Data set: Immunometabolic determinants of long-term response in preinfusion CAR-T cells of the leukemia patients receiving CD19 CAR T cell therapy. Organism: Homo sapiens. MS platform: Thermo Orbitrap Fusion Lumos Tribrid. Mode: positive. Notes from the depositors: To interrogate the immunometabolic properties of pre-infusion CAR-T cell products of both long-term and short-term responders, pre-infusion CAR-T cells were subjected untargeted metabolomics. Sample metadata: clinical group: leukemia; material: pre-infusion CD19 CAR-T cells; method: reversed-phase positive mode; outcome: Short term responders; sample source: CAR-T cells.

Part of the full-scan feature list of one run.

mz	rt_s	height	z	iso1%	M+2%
387.290	522	2.8e5	-	-	-
297.243	523	9.1e5	1	23	-
279.232	523	6.5e5	1	20	-
581.406	523	3.0e5	2	69	-
335.220	523	2.3e5	-	-	-
367.246	523	2.3e5	-	-	-
559.393	524	5.1e5	2	56	-
311.222	524	3.7e5	-	-	-
636.424	524	1.6e5	1	44	-
544.340	524	8.6e5	1	35	-
321.243	524	1.6e5	-	-	-
537.380	525	4.5e5	2	56	-
515.367	526	5.3e5	2	58	-
178.282	526	4.8e5	-	-	-
200.201	526	4.1e5	-	-	-
140.082	526	3.3e5	-	-	-
282.279	527	5.2e5	1	17	-
493.354	527	3.9e5	2	91	-
399.193	527	3.4e5	-	-	-
139.988	527	1.4e6	-	-	-
113.964	527	6.6e5	-	-	-
269.211	527	2.3e5	-	-	-
520.340	527	2.1e5	-	-	-
251.201	527	1.8e5	-	-	-
112.018	528	6.4e5	-	-	-
554.288	528	4.4e5	1	28	-
100.510	528	3.9e5	-	-	-
271.227	528	2.2e5	-	-	-
267.172	528	6.5e5	-	-	-
471.340	528	4.5e5	2	63	-
223.188	528	1.6e5	-	-	-
449.327	529	4.2e5	2	51	-
272.222	529	1.4e6	1	16	-
235.169	529	7.1e5	1	19	-
632.364	529	6.2e5	1	44	-
525.180	529	3.7e5	-	-	-
327.253	529	2.2e5	-	-	-
776.580	529	2.0e5	-	-	-
249.185	529	1.8e5	-	-	-
429.089	530	3.4e5	1	33	25
427.314	530	2.7e5	2	38	-
367.246	530	2.4e5	-	-	-
204.138	530	1.2e6	1	14	-
725.558	531	3.7e5	-	-	-
111.092	532	4.3e5	-	-	-
504.309	532	2.0e5	1	44	-
178.285	532	6.1e5	-	-	-
113.964	532	5.5e5	-	-	-
792.568	532	4.0e5	1	43	-
473.327	532	2.1e5	-	-	-
241.217	532	1.8e5	-	-	-
111.020	533	1.5e6	-	-	-
139.988	533	1.4e6	-	-	-
530.288	533	1.3e6	1	32	-
141.983	533	5.6e5	-	-	-
748.539	533	4.5e5	1	48	-
884.595	533	2.3e5	-	-	-
389.269	533	2.2e5	-	-	-
372.275	533	1.6e5	-	-	-
221.117	533	1.6e5	-	-	-
243.195	533	9.9e5	-	-	-
570.356	533	2.5e5	-	-	-
241.213	533	2.3e5	-	-	-
840.568	534	4.7e5	1	37	-
243.202	534	1.8e5	-	-	-
848.630	534	2.1e5	-	-	-
397.293	534	2.0e5	-	-	-
796.541	535	7.2e5	1	42	13
704.518	535	6.8e5	1	41	-
456.405	535	3.2e5	-	-	-
752.516	535	1.0e6	1	40	-
660.490	535	6.9e5	1	34	-
298.274	535	5.2e5	1	19	-
528.309	535	3.9e5	1	31	-
520.340	535	3.2e5	-	-	-
355.225	535	2.1e5	-	-	-
340.394	535	2.0e5	-	-	-
111.020	536	1.3e6	-	-	-
776.580	536	1.6e5	-	-	-
214.217	536	3.3e5	-	-	-
163.075	536	2.8e5	-	-	-
372.347	536	2.0e5	-	-	-
354.337	536	1.7e5	-	-	-
708.490	537	1.2e6	1	41	-
178.283	537	7.2e5	-	-	-
616.463	537	6.5e5	1	36	-
394.329	537	2.1e5	-	-	-
244.198	537	1.7e5	-	-	-
124.052	538	7.4e5	-	-	-
116.052	539	1.2e6	-	-	-
572.437	539	1.0e6	1	25	-
556.304	539	4.5e5	1	36	-
528.411	539	9.3e5	1	32	-
126.103	540	5.6e5	-	-	-
277.180	540	3.2e5	-	-	-
484.385	540	1.1e6	1	30	-
559.384	540	3.9e5	-	-	-
262.144	540	2.6e5	-	-	-
467.358	540	1.5e5	-	-	-
111.020	541	1.2e6	-	-	-
